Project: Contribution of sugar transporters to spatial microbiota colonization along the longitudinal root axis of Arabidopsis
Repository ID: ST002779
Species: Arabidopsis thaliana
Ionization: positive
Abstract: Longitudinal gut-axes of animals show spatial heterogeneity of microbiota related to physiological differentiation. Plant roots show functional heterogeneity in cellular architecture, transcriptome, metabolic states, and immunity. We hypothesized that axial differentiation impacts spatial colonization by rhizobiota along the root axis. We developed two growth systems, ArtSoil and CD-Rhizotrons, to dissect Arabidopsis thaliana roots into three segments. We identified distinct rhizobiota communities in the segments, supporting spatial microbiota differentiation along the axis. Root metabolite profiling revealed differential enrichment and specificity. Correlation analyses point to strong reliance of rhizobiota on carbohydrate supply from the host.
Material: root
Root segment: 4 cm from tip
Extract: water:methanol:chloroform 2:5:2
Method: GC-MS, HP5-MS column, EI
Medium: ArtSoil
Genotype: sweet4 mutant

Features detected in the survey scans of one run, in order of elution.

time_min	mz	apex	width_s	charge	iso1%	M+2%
10.22	116.1	1.0e4	2	-	-	-
10.22	245.0	6.6e3	2	1	24	12
10.22	74.0	5.4e3	3	-	-	-
10.22	100.0	2.8e3	2	-	-	-
10.22	118.0	2.3e3	2	-	-	-
10.22	144.0	2.0e3	2	-	-	-
10.22	202.0	1.9e3	2	-	-	-
10.22	159.1	1.9e3	2	-	-	-
10.22	234.1	3.1e3	2	1	20	17
10.23	71.1	1.8e3	2	-	-	-
10.24	102.0	5.1e3	2	-	-	-
10.24	125.0	2.8e3	2	-	-	-
10.25	218.1	3.7e3	2	-	-	-
10.25	162.0	1.9e3	2	1	21	-
10.27	228.0	3.0e3	2	1	24	-
10.28	189.1	2.7e3	2	-	-	-
10.29	86.0	2.1e3	2	-	-	-
10.29	248.1	9.1e3	2	1	28	18
10.29	174.1	8.8e3	2	-	-	-
10.29	290.1	3.1e3	1	-	-	-
10.29	175.0	3.0e3	2	-	-	-
10.31	99.0	1.8e3	4	-	-	-
10.33	129.0	2.4e3	2	-	-	-
10.33	185.1	1.7e3	2	-	-	-
10.37	142.0	1.7e3	2	-	-	-
10.39	129.0	3.2e3	2	-	-	-
10.39	101.0	1.7e3	2	-	-	-
10.39	70.1	4.1e3	2	-	-	-
10.40	205.0	2.1e3	2	-	-	-
10.44	257.0	4.4e3	1	-	-	-
10.44	142.0	3.4e3	2	-	-	-
10.45	85.1	5.7e3	2	-	-	-
10.45	113.1	1.9e3	4	-	-	-
10.46	243.1	1.3e4	1	1	20	11
10.51	117.0	6.1e3	3	-	-	-
10.51	229.2	7.4e3	2	1	20	13
10.51	132.0	3.1e3	2	-	-	-
10.54	218.1	3.6e3	1	-	-	-
10.54	142.1	3.3e3	2	-	-	-
10.55	99.1	3.4e3	3	-	-	-
10.55	113.1	2.8e3	4	-	-	-
10.55	183.1	1.8e3	2	-	-	-
10.55	71.1	9.5e3	3	-	-	-
10.55	85.1	8.4e3	3	-	-	-
10.57	163.0	2.5e3	2	1	17	-
10.57	83.1	2.3e3	4	-	-	-
10.57	224.0	9.9e3	2	1	15	10
10.57	283.1	6.0e3	1	1	23	11
10.57	82.0	1.9e3	2	-	-	-
10.58	337.1	3.2e3	2	1	27	13
10.58	352.1	2.3e3	2	1	32	-
10.58	129.0	6.7e3	2	-	-	-
10.58	111.0	2.6e3	2	-	-	-
10.58	84.1	2.5e3	4	-	-	-
10.58	157.0	5.0e3	2	1	15	-
10.60	252.0	3.5e3	2	-	-	-
10.60	98.0	1.8e3	2	-	-	-
10.60	209.0	2.1e3	2	-	-	-
10.60	115.0	2.6e3	2	-	-	-
10.60	141.1	2.1e3	2	-	-	-
10.61	128.1	4.3e3	2	-	-	-
10.61	243.1	2.4e3	2	1	23	14
10.63	146.1	3.1e3	2	-	-	-
10.63	187.0	2.3e3	2	-	-	-
10.64	350.1	6.5e3	2	1	37	20
10.66	142.0	1.9e3	2	-	-	-
10.70	141.0	2.2e3	2	-	-	-
10.72	255.1	5.7e3	2	1	25	22
10.77	173.0	6.1e3	2	-	-	-
10.77	191.0	3.9e3	2	1	21	-
10.77	262.1	1.8e3	2	1	28	-
10.77	103.0	6.8e3	2	1	14	-
10.77	172.0	4.5e3	2	-	-	-
10.78	155.1	1.3e4	2	1	16	7
10.79	179.0	5.8e3	2	-	-	-
10.79	211.0	5.7e3	2	1	17	10
10.79	136.0	1.7e3	2	-	-	-
10.79	253.0	3.1e3	2	-	-	-
10.82	206.0	3.9e3	2	-	-	-
10.82	283.1	2.6e3	2	-	-	-
10.82	142.0	4.5e3	2	-	-	-
10.82	337.1	2.3e3	1	-	-	-
10.83	100.0	2.4e3	2	-	-	-
10.87	89.0	1.8e3	2	-	-	-
10.87	103.0	6.0e3	2	-	-	-
10.87	173.0	4.6e3	2	-	-	-
10.87	172.0	3.0e3	2	-	-	-
10.88	262.1	6.3e3	2	1	27	-
10.89	327.0	1.5e4	2	1	33	24
10.89	415.0	1.2e4	2	1	44	-
10.89	399.0	4.8e3	2	1	43	30
10.89	505.2	3.5e3	2	1	35	16
10.89	503.2	9.4e3	2	-	-	-
10.89	341.0	8.6e3	2	1	38	26
10.89	504.1	5.2e3	2	-	-	-
10.89	417.0	3.9e3	2	1	37	16
10.89	382.9	1.9e3	2	-	-	-
10.90	324.9	2.7e3	2	1	35	-
10.90	271.1	6.4e3	1	1	27	12
10.90	98.1	3.4e3	2	-	-	-
10.91	155.1	3.1e3	3	-	-	-
10.91	71.1	1.7e4	3	-	-	-
10.91	99.1	6.2e3	3	-	-	-
10.91	85.1	1.3e4	3	-	-	-
10.91	113.1	4.3e3	3	-	-	-
10.91	70.1	4.2e3	3	-	-	-
10.91	83.0	2.2e3	4	-	-	-
10.92	112.1	1.7e3	2	-	-	-
10.92	217.1	1.4e4	2	1	23	15
10.92	117.0	1.4e4	2	1	14	19
10.92	204.1	2.3e3	2	-	-	-
10.92	222.0	2.1e3	2	-	-	-
10.92	105.0	2.0e3	3	-	-	-
10.93	265.1	1.5e4	2	1	26	15
10.93	131.0	1.4e4	2	-	-	-
10.93	171.0	1.3e4	2	1	16	16
10.93	263.1	1.3e4	2	1	28	-
10.93	306.1	9.0e3	2	-	-	-
10.93	72.1	8.0e3	2	-	-	-
10.93	319.1	7.9e3	2	1	28	14
10.93	221.0	7.2e3	4	-	-	-
10.93	143.0	7.0e3	2	-	-	-
10.93	207.0	4.5e3	4	-	-	-
10.93	116.0	3.5e3	2	-	-	-
10.93	135.0	3.5e3	2	-	-	-
10.93	132.0	2.8e3	2	-	-	-
10.93	151.0	2.2e3	2	-	-	-
10.93	163.0	2.2e3	2	-	-	-
10.93	61.0	1.8e3	2	-	-	-
10.93	305.1	5.0e3	2	-	-	-
10.93	203.0	3.1e3	2	-	-	-
10.93	114.9	2.6e3	2	-	-	-
10.95	84.0	4.6e3	4	-	-	-
10.95	209.0	2.0e3	2	1	20	-
10.96	129.0	4.0e3	4	-	-	-
10.97	243.0	2.0e3	2	-	-	-
11.00	99.1	4.6e3	3	-	-	-
11.00	97.1	4.5e3	3	-	-	-
11.00	123.1	2.1e3	2	-	-	-
11.01	86.0	2.3e3	4	-	-	-
11.02	174.1	1.4e4	4	-	-	-
11.02	175.1	3.8e3	4	-	-	-
11.02	200.1	1.9e3	2	-	-	-
11.02	146.0	3.2e3	3	-	-	-
11.02	102.0	2.3e3	2	-	-	-
11.02	89.0	2.0e3	3	-	-	-
11.03	103.0	9.5e3	2	1	13	-
11.03	161.1	8.6e3	2	1	18	-
11.03	101.0	6.8e3	2	-	-	-
11.03	201.0	2.2e3	1	-	-	-
11.03	243.1	1.2e4	2	1	25	15
11.03	115.1	1.1e4	2	-	-	-
11.03	100.1	9.2e3	2	-	-	-
11.03	128.0	5.9e3	2	-	-	-
11.03	88.0	3.3e3	2	-	-	-
11.03	141.0	3.0e3	2	-	-	-
11.03	129.0	2.5e3	3	-	-	-
11.03	191.0	2.3e3	3	-	-	-
11.03	145.0	2.1e3	2	-	-	-
11.03	111.0	4.0e3	2	-	-	-
11.03	172.0	2.1e3	2	-	-	-
11.03	275.0	1.9e3	2	1	29	18
11.05	227.1	1.7e3	4	-	-	-
11.06	221.0	2.6e3	2	-	-	-
11.07	142.1	3.0e3	2	-	-	-
11.11	129.0	1.6e4	2	-	-	-
11.11	109.1	1.1e4	2	-	-	-
11.11	113.1	8.1e3	2	1	15	-
11.11	72.1	7.9e3	2	-	-	-
11.11	201.1	7.1e3	2	1	17	10
11.11	87.0	4.5e3	2	-	-	-
11.11	101.0	2.9e3	2	-	-	-
11.11	146.1	2.9e3	1	-	-	-
11.11	227.1	2.2e3	2	-	-	-
11.11	199.0	1.9e3	2	-	-	-
11.11	229.2	1.3e4	2	1	20	-
11.11	96.1	8.4e3	2	-	-	-
11.11	132.0	7.7e3	2	-	-	-
11.11	173.1	6.8e3	2	-	-	-
11.11	214.1	6.4e3	2	-	-	-
11.11	95.1	6.3e3	2	-	-	-
11.11	121.1	5.8e3	2	1	15	23
11.11	70.1	5.4e3	2	-	-	-
11.11	71.1	4.9e3	2	-	-	-
11.11	116.0	4.1e3	2	-	-	-
11.11	172.0	3.5e3	2	-	-	-
11.11	115.0	3.5e3	2	-	-	-
11.11	185.0	3.5e3	2	-	-	-
11.11	137.0	3.3e3	2	-	-	-
11.11	61.0	3.2e3	2	-	-	-
11.11	81.0	2.9e3	2	-	-	-
11.11	67.0	2.8e3	2	-	-	-
11.11	171.0	2.8e3	2	-	-	-
11.11	93.0	2.5e3	2	-	-	-
11.11	82.1	2.1e3	2	-	-	-
11.12	110.1	2.8e3	2	-	-	-
11.12	208.0	2.2e3	2	-	-	-
11.12	89.0	2.0e3	3	-	-	-
11.12	228.1	2.0e3	2	-	-	-
11.13	244.0	1.7e3	2	-	-	-
